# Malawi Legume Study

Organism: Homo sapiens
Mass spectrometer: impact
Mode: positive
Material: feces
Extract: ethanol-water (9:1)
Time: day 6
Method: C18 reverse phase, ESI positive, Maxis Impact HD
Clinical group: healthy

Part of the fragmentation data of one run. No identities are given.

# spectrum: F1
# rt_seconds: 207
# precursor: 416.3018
ProductMz|intensity
416.3037|1.00
294.1387|0.53
249.1492|0.09
124.0754|0.08
135.1192|0.08
144.1016|0.08
100.0762|0.07
120.0842|0.07
235.1209|0.07
373.0111|0.06

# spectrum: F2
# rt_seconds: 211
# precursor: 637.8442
ProductMz|intensity
229.1564|1.00
545.3105|0.24
583.3096|0.15
185.1704|0.12
120.0821|0.11
598.3359|0.11
359.1950|0.11
355.1619|0.10
203.1185|0.09
584.3121|0.09

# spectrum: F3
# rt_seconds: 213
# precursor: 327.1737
ProductMz|intensity
204.1062|1.00
144.0792|0.26
205.1075|0.14
327.1755|0.10
158.1014|0.09
323.0448|0.06
303.0436|0.06
136.0769|0.06
145.0870|0.05
278.0865|0.05

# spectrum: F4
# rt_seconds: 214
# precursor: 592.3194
ProductMz|intensity
343.1666|1.00
589.3023|0.38
344.1702|0.28
590.3042|0.20
345.1720|0.09
466.2306|0.04
211.1250|0.04
592.3183|0.04
467.2425|0.03

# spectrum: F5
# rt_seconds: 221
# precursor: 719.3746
ProductMz|intensity
204.0864|1.00
126.0558|0.15
462.8167|0.13
717.1571|0.12
186.0813|0.12
205.0944|0.12
447.8615|0.11
210.8960|0.11
371.2503|0.11
542.3903|0.11

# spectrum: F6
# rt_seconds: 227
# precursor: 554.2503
ProductMz|intensity
554.2443|1.00
536.2307|0.22
475.7930|0.15
432.1623|0.14
523.2965|0.13
434.2595|0.12
177.0684|0.12
542.7513|0.12
331.8553|0.11
489.1725|0.11

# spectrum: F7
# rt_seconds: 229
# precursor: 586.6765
ProductMz|intensity
343.1676|1.00
344.1723|0.20
465.2240|0.10
464.2148|0.09
164.0706|0.07
466.2363|0.06
212.1366|0.05
211.1268|0.04
269.1267|0.04
180.1035|0.04

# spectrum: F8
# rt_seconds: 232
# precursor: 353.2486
ProductMz|intensity
353.2474|1.00
335.2409|0.35
157.1030|0.17
120.0803|0.16
112.0384|0.14
339.2285|0.14
168.0799|0.13
225.1409|0.13
265.1189|0.11
175.9426|0.11

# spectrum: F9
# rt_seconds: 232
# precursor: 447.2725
ProductMz|intensity
447.2732|1.00
291.1947|0.11
335.2266|0.09
353.2466|0.09
445.2880|0.08
217.1280|0.07
149.0590|0.07
269.1332|0.07
279.0039|0.07
196.1332|0.06

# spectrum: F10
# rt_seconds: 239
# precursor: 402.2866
ProductMz|intensity
402.2872|1.00
85.0319|0.17
165.0896|0.13
299.1338|0.13
161.0249|0.10
210.1194|0.10
178.0563|0.10
366.9749|0.10
167.0890|0.10
273.0207|0.09

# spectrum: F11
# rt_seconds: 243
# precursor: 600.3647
ProductMz|intensity
133.0869|1.00
177.1148|0.61
89.0614|0.36
287.1398|0.33
166.0911|0.32
301.1618|0.29
199.1208|0.27
289.1537|0.23
168.1074|0.19
87.0459|0.17

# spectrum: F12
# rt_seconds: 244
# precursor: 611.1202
ProductMz|intensity
133.0862|1.00
177.1136|0.52
89.0607|0.46
199.1267|0.45
155.1006|0.37
571.2554|0.28
221.1374|0.28
146.0960|0.24
265.1660|0.22
80.0546|0.21

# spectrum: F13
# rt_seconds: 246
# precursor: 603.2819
ProductMz|intensity
166.0877|1.00
603.2830|0.51
289.1561|0.45
148.0762|0.31
291.1726|0.24
357.1455|0.19
290.1619|0.11
149.0822|0.09
480.2131|0.08
271.1428|0.07

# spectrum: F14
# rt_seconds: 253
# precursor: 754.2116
ProductMz|intensity
133.0883|1.00
177.1157|0.77
89.0609|0.73
146.0957|0.48
199.1270|0.34
243.1565|0.28
221.1414|0.27
102.0698|0.25
155.0992|0.21
265.1696|0.20

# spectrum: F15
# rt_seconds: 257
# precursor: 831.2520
ProductMz|intensity
133.0854|1.00
177.1132|0.77
89.0612|0.69
221.1419|0.48
87.0461|0.42
124.0819|0.24
146.0964|0.23
168.1073|0.23
90.0650|0.23
244.1494|0.18

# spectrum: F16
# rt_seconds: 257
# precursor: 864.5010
ProductMz|intensity
133.0865|1.00
89.0599|0.86
177.1120|0.66
221.1391|0.43
864.4904|0.32
243.1522|0.24
309.1907|0.17
87.0463|0.16
175.0987|0.15
199.1261|0.15

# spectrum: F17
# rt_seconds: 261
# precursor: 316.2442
ProductMz|intensity
316.2426|1.00
85.0277|0.55
149.0561|0.21
265.1066|0.12
304.1011|0.09
257.1692|0.09
314.1228|0.09
305.9019|0.09
106.0713|0.08
273.1338|0.07

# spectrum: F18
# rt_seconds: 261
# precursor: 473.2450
ProductMz|intensity
357.2696|1.00
358.2742|0.27
89.0597|0.14
177.1071|0.12
133.0838|0.11
102.0639|0.08
175.1466|0.08
147.1129|0.07
375.2878|0.07
161.1308|0.06

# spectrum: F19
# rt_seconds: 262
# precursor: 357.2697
ProductMz|intensity
357.2687|1.00
161.1293|0.12
135.1136|0.08
149.1294|0.08
275.1936|0.07
121.0979|0.06
201.1599|0.06
147.1151|0.06
163.1433|0.05
181.1184|0.05

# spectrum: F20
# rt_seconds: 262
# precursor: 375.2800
ProductMz|intensity
357.2688|1.00
373.2592|0.29
358.2684|0.27
145.0993|0.24
135.1159|0.21
209.1232|0.17
255.1982|0.16
175.1460|0.16
133.0973|0.14
166.1104|0.13

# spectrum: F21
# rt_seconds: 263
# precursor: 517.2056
ProductMz|intensity
142.9343|1.00
517.2009|0.61
89.0592|0.54
133.0832|0.50
102.0670|0.36
124.0795|0.31
221.1337|0.24
177.1106|0.23
251.0769|0.22
144.0750|0.18

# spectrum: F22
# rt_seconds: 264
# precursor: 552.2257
ProductMz|intensity
529.2090|1.00
413.2346|0.35
133.0871|0.26
511.2002|0.25
530.2084|0.21
431.2448|0.21
89.0596|0.19
493.1894|0.18
177.1118|0.16
124.0816|0.16

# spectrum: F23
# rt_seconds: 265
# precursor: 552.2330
ProductMz|intensity
529.2147|1.00
530.2172|0.25
413.2400|0.25
511.2028|0.24
493.1940|0.21
395.2278|0.16
431.2461|0.15
531.2162|0.11
414.2432|0.11
177.1137|0.10

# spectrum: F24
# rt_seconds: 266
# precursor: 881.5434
ProductMz|intensity
373.2744|1.00
355.2650|0.91
409.2970|0.72
374.2782|0.36
356.2694|0.26
391.2852|0.19
410.2923|0.18
357.2777|0.17
337.2523|0.14
159.1192|0.12

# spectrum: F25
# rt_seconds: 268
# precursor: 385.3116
ProductMz|intensity
385.3109|1.00
135.1208|0.15
107.0857|0.15
215.1787|0.14
133.1073|0.13
95.0875|0.12
367.3028|0.11
159.1195|0.11
174.1363|0.09
349.2902|0.09

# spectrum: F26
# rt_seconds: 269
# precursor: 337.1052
ProductMz|intensity
337.1065|1.00
323.1152|0.12
133.1131|0.10
284.1012|0.09
132.0896|0.08
301.2249|0.08
303.1419|0.08
321.0799|0.08
99.9896|0.08
197.0539|0.08

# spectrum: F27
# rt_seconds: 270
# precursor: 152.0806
ProductMz|intensity
138.0684|1.00
129.0648|0.60
125.0095|0.24
129.0385|0.24
120.0575|0.24
138.0240|0.23
113.9644|0.22
130.0708|0.22
117.0434|0.20
141.0729|0.20

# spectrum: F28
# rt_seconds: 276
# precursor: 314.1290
ProductMz|intensity
180.1028|1.00
149.0616|0.54
301.1523|0.24
258.0711|0.19
222.0453|0.18
122.0605|0.17
237.1562|0.16
105.0719|0.15
196.0699|0.15
255.1630|0.13

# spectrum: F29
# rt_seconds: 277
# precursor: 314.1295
ProductMz|intensity
180.1025|1.00
301.1577|0.49
122.0615|0.27
258.0652|0.21
105.0375|0.20
178.0589|0.15
240.0558|0.13
224.0620|0.13
181.1026|0.10
120.0819|0.09

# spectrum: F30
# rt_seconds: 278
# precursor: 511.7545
ProductMz|intensity
500.2479|1.00
500.7482|0.52
481.0849|0.20
501.2549|0.14
279.0412|0.12
335.0297|0.08
491.2422|0.08
219.0188|0.07
425.0953|0.07
511.7567|0.07

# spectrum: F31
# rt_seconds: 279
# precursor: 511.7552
ProductMz|intensity
500.2478|1.00
500.7486|0.57
501.2485|0.31
481.0858|0.18
279.0413|0.11
261.0282|0.07
511.7481|0.07
203.1824|0.07
501.7569|0.07
121.1008|0.06

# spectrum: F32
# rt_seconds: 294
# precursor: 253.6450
ProductMz|intensity
224.1282|1.00
233.1326|0.45
215.1208|0.18
187.1119|0.15
210.1312|0.10
161.1353|0.09
184.1197|0.07
229.1710|0.07
236.2363|0.07
249.1747|0.07

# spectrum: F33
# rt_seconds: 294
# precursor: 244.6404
ProductMz|intensity
233.1303|1.00
224.1265|0.91
215.1217|0.58
206.1156|0.27
159.1177|0.20
188.1084|0.15
242.1444|0.14
85.0308|0.14
210.1385|0.14
196.1007|0.13

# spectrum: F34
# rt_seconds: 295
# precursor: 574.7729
ProductMz|intensity
563.2628|1.00
563.7679|0.58
481.0861|0.29
564.2667|0.24
574.7761|0.19
554.2557|0.16
279.0362|0.16
425.0957|0.13
564.7667|0.12
127.0399|0.10

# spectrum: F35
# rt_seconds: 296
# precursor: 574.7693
ProductMz|intensity
563.2614|1.00
563.7638|0.73
481.0867|0.24
564.2599|0.22
482.0944|0.16
145.0468|0.15
201.0081|0.13
574.7636|0.11
279.0511|0.11
237.0260|0.10

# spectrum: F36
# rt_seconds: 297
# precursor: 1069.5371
ProductMz|intensity
423.3616|1.00
567.4030|0.52
424.3713|0.43
405.3564|0.32
145.0516|0.25
141.0208|0.21
568.4064|0.20
1069.5428|0.19
923.5001|0.17
743.4264|0.16

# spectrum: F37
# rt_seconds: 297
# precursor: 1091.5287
ProductMz|intensity
1091.5337|1.00
507.1342|0.22
1087.5216|0.12
445.1288|0.11
415.1097|0.10
426.8588|0.10
1086.2617|0.10
357.1211|0.09
988.4685|0.09
391.1437|0.08

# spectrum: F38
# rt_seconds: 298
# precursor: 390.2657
ProductMz|intensity
390.2691|1.00
388.2987|0.34
85.0273|0.29
145.1024|0.17
370.2705|0.17
123.1171|0.16
79.0559|0.16
102.9987|0.13
373.2753|0.13
131.0882|0.12

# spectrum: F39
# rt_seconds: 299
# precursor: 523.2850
ProductMz|intensity
464.2114|1.00
523.2900|0.51
362.1789|0.24
465.2196|0.22
341.3080|0.20
466.2215|0.14
380.1963|0.09
334.1851|0.08
515.5906|0.07
314.3403|0.06

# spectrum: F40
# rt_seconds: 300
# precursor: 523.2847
ProductMz|intensity
464.2099|1.00
523.2845|0.86
465.2192|0.25
341.3073|0.19
362.1819|0.18
380.1927|0.16
86.0984|0.10
363.1811|0.08
466.2040|0.08
132.0809|0.07

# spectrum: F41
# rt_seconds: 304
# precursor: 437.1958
ProductMz|intensity
437.1930|1.00
435.3053|0.06
386.1215|0.04
342.0944|0.04
297.2336|0.03
354.0244|0.03
357.9194|0.03
289.1476|0.03
347.9300|0.03
415.9942|0.03

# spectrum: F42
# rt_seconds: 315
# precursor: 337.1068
ProductMz|intensity
337.1027|1.00
313.0171|0.06
79.0546|0.06
292.8841|0.06
273.1513|0.06
303.1819|0.06
320.3854|0.05
324.9841|0.05
77.0056|0.04
123.0671|0.04

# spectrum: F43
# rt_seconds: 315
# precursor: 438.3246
ProductMz|intensity
438.3275|1.00
436.3168|0.31
182.0474|0.13
213.0763|0.13
292.9667|0.12
103.0417|0.11
298.1253|0.10
299.2606|0.10
413.4989|0.10
144.1015|0.10

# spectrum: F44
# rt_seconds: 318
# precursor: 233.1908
ProductMz|intensity
233.1945|1.00
188.9522|0.12
85.1017|0.11
203.1323|0.09
149.9340|0.09
77.0052|0.07
193.0376|0.07
158.9305|0.07
201.1259|0.07
217.1580|0.05

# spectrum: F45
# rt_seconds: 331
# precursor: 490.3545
ProductMz|intensity
490.3570|1.00
419.1846|0.18
437.1930|0.09
85.0286|0.08
420.1861|0.08
313.2668|0.08
442.2010|0.07
487.2892|0.07
109.1069|0.06
229.1536|0.06

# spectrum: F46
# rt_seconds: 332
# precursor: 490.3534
ProductMz|intensity
490.3528|1.00
145.0515|0.16
85.0296|0.13
437.1937|0.11
468.1255|0.09
487.3236|0.09
487.2854|0.08
327.8714|0.08
387.1158|0.08
435.5297|0.08

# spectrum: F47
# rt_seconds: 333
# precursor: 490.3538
ProductMz|intensity
490.3522|1.00
85.0278|0.17
487.2895|0.08
437.1816|0.06
419.1737|0.04
359.2726|0.03
439.0491|0.03
440.2785|0.03
162.1365|0.03
276.9985|0.03

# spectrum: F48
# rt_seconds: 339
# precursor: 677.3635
ProductMz|intensity
677.3726|1.00
536.5336|0.18
537.5106|0.13
675.5276|0.12
331.2772|0.10
538.5349|0.10
303.1677|0.09
206.7788|0.09
302.2547|0.09
515.3203|0.09

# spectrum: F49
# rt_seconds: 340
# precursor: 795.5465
ProductMz|intensity
795.5403|1.00
639.0310|0.07
184.0736|0.06
85.0501|0.06
186.0762|0.06
747.0341|0.05
538.5253|0.05
635.5216|0.05
324.1765|0.05
728.1450|0.05

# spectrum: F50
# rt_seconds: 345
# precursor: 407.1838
ProductMz|intensity
407.1806|1.00
84.9601|0.16
81.0688|0.11
341.1201|0.11
345.3451|0.10
397.4290|0.10
192.9498|0.09
345.1828|0.09
194.8787|0.08
263.0867|0.08

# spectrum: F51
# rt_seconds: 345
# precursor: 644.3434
ProductMz|intensity
557.2811|1.00
539.2747|0.96
213.9698|0.61
598.3096|0.54
190.9561|0.44
172.9449|0.35
540.2765|0.35
558.2892|0.32
154.9342|0.29
136.9233|0.26

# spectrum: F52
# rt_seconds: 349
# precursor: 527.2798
ProductMz|intensity
142.9386|1.00
341.3045|0.86
353.3042|0.23
527.2789|0.21
342.3036|0.15
106.0515|0.15
422.2792|0.13
88.0391|0.13
100.0756|0.13
354.3080|0.13

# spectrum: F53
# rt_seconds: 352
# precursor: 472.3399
ProductMz|intensity
470.3255|1.00
85.0309|0.33
173.1377|0.23
131.0867|0.21
144.1020|0.18
129.0700|0.18
137.1180|0.16
243.2319|0.16
299.2632|0.15
192.8800|0.14

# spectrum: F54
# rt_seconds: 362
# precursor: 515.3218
ProductMz|intensity
515.3209|1.00
184.0748|0.11
459.2655|0.11
313.2750|0.10
373.2783|0.10
100.0748|0.07
513.3071|0.07
292.0679|0.06
481.0722|0.06
209.1426|0.06

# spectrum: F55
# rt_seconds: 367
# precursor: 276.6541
ProductMz|intensity
149.0257|1.00
167.0441|0.96
228.9778|0.83
265.1699|0.75
143.0364|0.69
148.8458|0.69
158.0143|0.67
178.0509|0.65
275.1502|0.56
112.9928|0.54

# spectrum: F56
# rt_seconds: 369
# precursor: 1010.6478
ProductMz|intensity
518.3215|1.00
459.2512|0.49
519.3253|0.23
515.3199|0.23
104.1081|0.21
460.2551|0.14
313.2749|0.10
496.3459|0.09
520.3290|0.08
184.0783|0.06

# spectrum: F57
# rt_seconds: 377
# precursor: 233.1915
ProductMz|intensity
233.1949|1.00
217.1556|0.13
219.1451|0.13
218.1695|0.09
136.0073|0.08
211.2014|0.08
175.1180|0.08
209.0003|0.07
180.1163|0.06
216.9410|0.06

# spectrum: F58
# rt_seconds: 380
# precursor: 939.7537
ProductMz|intensity
639.4880|1.00
640.4925|0.43
357.2317|0.39
339.2221|0.37
375.2437|0.19
641.4954|0.10
358.2353|0.10
340.2238|0.10
321.2104|0.08
345.2366|0.07

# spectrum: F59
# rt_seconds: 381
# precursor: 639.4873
ProductMz|intensity
639.4927|1.00
339.2220|0.94
357.2289|0.82
321.2132|0.54
375.2449|0.45
340.2214|0.21
494.6904|0.17
339.1839|0.12
265.1446|0.12
348.2430|0.11

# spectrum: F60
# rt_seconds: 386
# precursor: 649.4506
ProductMz|intensity
649.4453|1.00
317.0606|0.19
509.4573|0.14
508.5143|0.13
286.2410|0.09
395.7610|0.09
301.0036|0.08
629.3419|0.08
465.2454|0.07
518.3374|0.06

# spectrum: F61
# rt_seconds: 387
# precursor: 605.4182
ProductMz|intensity
605.4226|1.00
123.1171|0.14
173.0910|0.11
517.1065|0.07
199.0572|0.06
86.0950|0.06
550.0747|0.06
178.0499|0.06
382.3590|0.06
545.3380|0.06

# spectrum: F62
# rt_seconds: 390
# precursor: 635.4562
ProductMz|intensity
355.2174|1.00
635.4563|0.84
373.2282|0.64
337.1046|0.19
356.2190|0.16
337.2134|0.14
374.2329|0.14
321.2450|0.11
633.3500|0.05
338.2086|0.04

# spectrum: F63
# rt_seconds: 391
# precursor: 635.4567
ProductMz|intensity
355.2194|1.00
373.2255|0.72
321.2413|0.70
635.4532|0.63
356.2181|0.27
633.3624|0.21
337.1040|0.20
322.2467|0.19
357.2413|0.15
337.2062|0.15

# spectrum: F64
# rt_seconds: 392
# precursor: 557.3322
ProductMz|intensity
557.3332|1.00
123.1211|0.11
555.3110|0.10
313.2773|0.09
314.2842|0.08
246.0661|0.08
198.9606|0.07
258.0988|0.06
417.1985|0.06
100.0818|0.06

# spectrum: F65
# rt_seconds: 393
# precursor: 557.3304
ProductMz|intensity
557.3279|1.00
155.0209|0.16
365.1814|0.16
417.0763|0.13
449.2919|0.13
554.3619|0.12
138.0879|0.11
388.7554|0.11
501.1178|0.11
555.1345|0.11

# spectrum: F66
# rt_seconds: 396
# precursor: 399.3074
ProductMz|intensity
85.0297|1.00
317.2008|0.19
173.0649|0.13
299.1967|0.12
239.2419|0.12
262.1513|0.12
86.0321|0.12
166.0835|0.11
263.0950|0.11
341.2606|0.11

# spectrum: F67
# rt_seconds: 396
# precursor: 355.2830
ProductMz|intensity
355.2841|1.00
317.2077|0.22
226.0990|0.14
95.0149|0.13
293.2534|0.11
79.0204|0.11
139.1497|0.10
218.0446|0.10
261.1486|0.10
261.2201|0.09

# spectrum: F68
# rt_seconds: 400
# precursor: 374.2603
ProductMz|intensity
374.2599|1.00
337.2029|0.25
243.1446|0.18
149.0131|0.17
263.2403|0.13
131.0051|0.12
319.1988|0.08
121.0345|0.06
338.2174|0.06
167.0230|0.06

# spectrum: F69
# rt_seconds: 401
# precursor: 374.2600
ProductMz|intensity
374.2622|1.00
337.2053|0.51
149.0124|0.35
243.1438|0.15
206.1296|0.14
131.0034|0.13
263.2420|0.12
167.0241|0.11
319.1925|0.09
328.9776|0.08

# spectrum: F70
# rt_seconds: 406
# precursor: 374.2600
ProductMz|intensity
374.2548|1.00
317.1679|0.19
367.2783|0.19
372.3152|0.18
161.1329|0.17
131.0047|0.17
319.1994|0.16
207.1291|0.16
335.1584|0.14
337.2073|0.14

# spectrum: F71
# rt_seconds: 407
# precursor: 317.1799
ProductMz|intensity
317.1792|1.00
149.0632|0.15
315.1715|0.12
278.1323|0.09
195.0064|0.09
285.1556|0.09
103.0043|0.08
109.1004|0.08
247.1174|0.08
135.0784|0.07

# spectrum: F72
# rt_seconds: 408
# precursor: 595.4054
ProductMz|intensity
335.1901|1.00
317.1797|0.55
336.1914|0.18
318.1859|0.12
317.1329|0.07
436.3372|0.04
297.1392|0.04
337.1547|0.04
99.9900|0.04
119.0912|0.04

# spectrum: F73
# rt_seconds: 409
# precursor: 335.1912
ProductMz|intensity
333.1574|1.00
169.0031|0.63
215.0001|0.60
287.1378|0.56
164.1486|0.54
125.0251|0.50
206.1273|0.50
245.1449|0.50
333.2434|0.50
143.0849|0.46

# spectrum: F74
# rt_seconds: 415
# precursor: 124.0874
ProductMz|intensity
124.0890|1.00
115.9614|0.04
116.9803|0.04
83.0604|0.03

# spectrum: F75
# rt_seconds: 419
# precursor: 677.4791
ProductMz|intensity
677.4795|1.00
538.5220|0.46
537.4894|0.33
539.5185|0.32
540.5287|0.09
536.5453|0.09
537.5557|0.08
308.2973|0.07
80.9474|0.07
472.8981|0.07

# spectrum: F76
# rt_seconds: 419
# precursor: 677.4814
ProductMz|intensity
677.4838|1.00
538.5132|0.63
537.4848|0.33
539.5167|0.27
536.5531|0.14
675.8912|0.12
536.5048|0.10
158.1067|0.10
264.1376|0.09
184.0843|0.09

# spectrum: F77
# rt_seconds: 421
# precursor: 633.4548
ProductMz|intensity
633.4537|1.00
494.4945|0.08
494.5222|0.06
264.2702|0.06
495.4383|0.05
546.0670|0.05
341.6656|0.05
137.0482|0.04
511.3032|0.04
386.1241|0.04

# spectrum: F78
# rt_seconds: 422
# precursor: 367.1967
ProductMz|intensity
367.1977|1.00
365.1496|0.17
262.1731|0.12
117.0770|0.11
210.0274|0.10
350.2578|0.09
213.0466|0.08
249.1185|0.08
264.1891|0.08
347.0121|0.08

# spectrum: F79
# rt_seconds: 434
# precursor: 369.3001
ProductMz|intensity
369.2954|1.00
367.3546|0.07
307.2239|0.06
215.1803|0.06
339.2098|0.06
344.2887|0.06
352.3578|0.05
367.2006|0.05
213.1682|0.05
239.1397|0.05

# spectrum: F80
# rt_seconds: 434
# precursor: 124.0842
ProductMz|intensity
124.0878|1.00
97.0281|0.09
100.9436|0.09
102.9498|0.06
109.9588|0.06

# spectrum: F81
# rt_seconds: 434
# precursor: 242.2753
ProductMz|intensity
200.8758|1.00
174.9379|0.87
187.8657|0.77
112.0506|0.57

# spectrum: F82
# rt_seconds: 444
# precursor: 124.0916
ProductMz|intensity
124.0878|1.00
123.0981|0.10
123.0766|0.06

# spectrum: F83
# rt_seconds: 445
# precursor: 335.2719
ProductMz|intensity
205.1450|1.00
131.0033|0.69
204.1410|0.67
75.0463|0.60
205.1267|0.60
219.1476|0.58
310.9030|0.58
167.0270|0.53
224.1415|0.47
255.0668|0.47

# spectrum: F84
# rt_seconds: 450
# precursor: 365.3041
ProductMz|intensity
365.3021|1.00
184.0732|0.10
363.2930|0.09
242.7685|0.08
298.1387|0.06
327.0373|0.06
80.9475|0.06
184.8879|0.06
207.0493|0.06
111.0824|0.05

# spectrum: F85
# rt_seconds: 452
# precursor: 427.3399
ProductMz|intensity
427.3355|1.00
120.0819|0.30
166.0877|0.30
381.2681|0.18
144.9415|0.11
172.9534|0.10
165.0968|0.10
144.1016|0.10
145.1079|0.09
155.0006|0.09

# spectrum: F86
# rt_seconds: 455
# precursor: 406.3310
ProductMz|intensity
406.3343|1.00
339.2239|0.14
360.3272|0.10
184.0706|0.07
361.1934|0.06
271.1189|0.05
241.0535|0.05
357.2303|0.05
193.0853|0.04
300.9600|0.04

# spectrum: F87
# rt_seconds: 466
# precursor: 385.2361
ProductMz|intensity
385.2326|1.00
275.2799|0.13
118.0886|0.13
293.2807|0.12
383.2802|0.11
340.2917|0.10
367.3132|0.10
383.3132|0.10
383.3331|0.10
346.7854|0.09

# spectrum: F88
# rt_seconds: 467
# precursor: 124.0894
ProductMz|intensity
124.0887|1.00
84.0446|0.02

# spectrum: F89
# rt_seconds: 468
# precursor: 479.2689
ProductMz|intensity
479.2662|1.00
182.0826|0.12
139.1822|0.12
307.1107|0.12
218.9143|0.10
337.0815|0.09
477.4488|0.08
337.2803|0.07
152.9792|0.07
220.1357|0.07

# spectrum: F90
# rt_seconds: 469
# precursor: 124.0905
ProductMz|intensity
124.0876|1.00
116.9717|0.10
115.9668|0.05
99.9486|0.05

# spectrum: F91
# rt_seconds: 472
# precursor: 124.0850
ProductMz|intensity
124.0883|1.00
83.0645|0.07
115.9649|0.03

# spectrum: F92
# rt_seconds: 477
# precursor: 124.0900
ProductMz|intensity
124.0871|1.00
107.0598|0.03
116.9765|0.02

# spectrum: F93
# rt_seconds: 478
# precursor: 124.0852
ProductMz|intensity
124.0884|1.00
115.9629|0.04
83.0655|0.03
116.9759|0.02
105.1003|0.02

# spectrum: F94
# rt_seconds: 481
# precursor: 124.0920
ProductMz|intensity
115.9641|1.00
107.0578|0.46

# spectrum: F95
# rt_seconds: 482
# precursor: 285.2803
ProductMz|intensity
285.2834|1.00
261.8946|0.14
109.1012|0.14
89.0624|0.13
125.1245|0.11
281.8926|0.11
85.0672|0.10
90.9844|0.10
139.0054|0.09
223.2087|0.09

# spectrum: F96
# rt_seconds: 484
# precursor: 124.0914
ProductMz|intensity
124.0885|1.00
119.9631|0.05
83.0599|0.04
84.0446|0.03

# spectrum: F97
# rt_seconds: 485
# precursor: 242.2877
ProductMz|intensity
242.2890|1.00
85.0997|0.10
86.0362|0.08
240.1766|0.06
147.0753|0.06
234.2904|0.06
176.9010|0.06
227.1111|0.06
95.0885|0.05
234.0613|0.05

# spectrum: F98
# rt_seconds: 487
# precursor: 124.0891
ProductMz|intensity
124.0882|1.00
83.0609|0.09

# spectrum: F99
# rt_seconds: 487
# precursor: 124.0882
ProductMz|intensity
124.0893|1.00
83.0610|0.03
84.0437|0.03

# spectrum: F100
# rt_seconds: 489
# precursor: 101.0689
ProductMz|intensity
101.0725|1.00
98.0076|0.05

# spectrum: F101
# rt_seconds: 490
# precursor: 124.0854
ProductMz|intensity
124.0885|1.00
107.0593|0.02

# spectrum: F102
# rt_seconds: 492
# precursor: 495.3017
ProductMz|intensity
495.3015|1.00
184.0722|0.11
229.0489|0.08
165.1662|0.07
354.9722|0.07
155.0050|0.07
252.8709|0.07
320.8685|0.06
125.1019|0.06
470.5716|0.06

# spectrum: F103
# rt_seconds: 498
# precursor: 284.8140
ProductMz|intensity
279.9103|1.00
90.9857|0.41
261.8915|0.41
80.9518|0.30
238.0948|0.29
253.9066|0.29
182.0091|0.28
183.0604|0.26
256.8916|0.26
209.8909|0.25

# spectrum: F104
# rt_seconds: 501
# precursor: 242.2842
ProductMz|intensity
242.2876|1.00
184.8913|0.21
231.8808|0.09
99.1165|0.07

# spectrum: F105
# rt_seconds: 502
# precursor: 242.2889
ProductMz|intensity
242.2854|1.00
184.8947|0.20
85.1038|0.12
194.9729|0.08
150.0646|0.06
146.0848|0.06
182.8794|0.06
215.0436|0.05
151.9766|0.05
88.0771|0.04

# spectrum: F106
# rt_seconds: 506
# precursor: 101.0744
ProductMz|intensity
101.0726|1.00
97.0113|0.15
98.0053|0.08
83.0885|0.05

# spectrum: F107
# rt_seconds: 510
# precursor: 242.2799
ProductMz|intensity
128.1402|1.00
183.1784|1.00
183.0817|0.96
229.8927|0.89
136.1652|0.78

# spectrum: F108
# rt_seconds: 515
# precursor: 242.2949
ProductMz|intensity
184.8923|1.00
83.0873|0.34
85.1032|0.34
215.8890|0.31
203.9368|0.28
173.1154|0.25

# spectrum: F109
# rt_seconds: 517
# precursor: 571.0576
ProductMz|intensity
571.0607|1.00
568.5663|0.53
328.3128|0.28
353.7875|0.28
211.1782|0.27
500.9960|0.26
353.8104|0.24
187.0099|0.23
193.0593|0.23
147.0003|0.22

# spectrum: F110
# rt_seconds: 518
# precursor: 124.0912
ProductMz|intensity
124.0886|1.00
83.0604|0.03
108.0435|0.01
115.9651|0.01

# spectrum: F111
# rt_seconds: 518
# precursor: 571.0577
ProductMz|intensity
571.0579|1.00
568.5684|0.26
282.2815|0.17
264.2647|0.14
226.9500|0.13
350.2688|0.13
547.7523|0.13
301.8567|0.12
302.8226|0.12
228.2350|0.12

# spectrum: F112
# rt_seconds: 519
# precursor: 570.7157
ProductMz|intensity
570.7216|1.00
226.9526|0.23
568.5777|0.21
184.8929|0.19
284.2968|0.13
284.8134|0.11
446.4756|0.11
163.0576|0.10
300.2878|0.10
336.9241|0.10

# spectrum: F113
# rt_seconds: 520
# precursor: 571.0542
ProductMz|intensity
571.0529|1.00
184.8965|0.14
200.9600|0.13
211.0782|0.08
404.9141|0.08
503.1714|0.08
342.7785|0.08
270.9812|0.07
410.1866|0.07
353.8062|0.07

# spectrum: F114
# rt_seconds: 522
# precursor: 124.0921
ProductMz|intensity
116.9712|1.00
83.0607|0.73
84.0594|0.48
112.9518|0.37

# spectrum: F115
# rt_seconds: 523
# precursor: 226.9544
ProductMz|intensity
90.9778|1.00
90.9567|0.12
158.9649|0.12
184.9951|0.09
119.9115|0.09
91.0356|0.07
117.9827|0.07
90.8957|0.06
178.9605|0.06
163.1158|0.06

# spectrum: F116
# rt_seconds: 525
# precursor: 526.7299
ProductMz|intensity
190.9038|1.00
226.9555|0.33
191.9028|0.27
208.9130|0.24
284.8187|0.23
524.6146|0.23
388.8488|0.19
342.7667|0.18
523.6057|0.18
524.3222|0.18

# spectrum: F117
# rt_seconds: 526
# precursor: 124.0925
ProductMz|intensity
102.9597|1.00
83.0627|0.95

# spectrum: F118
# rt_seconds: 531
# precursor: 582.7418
ProductMz|intensity
248.8629|1.00
184.8923|0.99
101.0984|0.86
81.0323|0.57
90.9782|0.56
117.0922|0.53
175.1328|0.51
318.8822|0.45
190.9044|0.40
206.1449|0.40
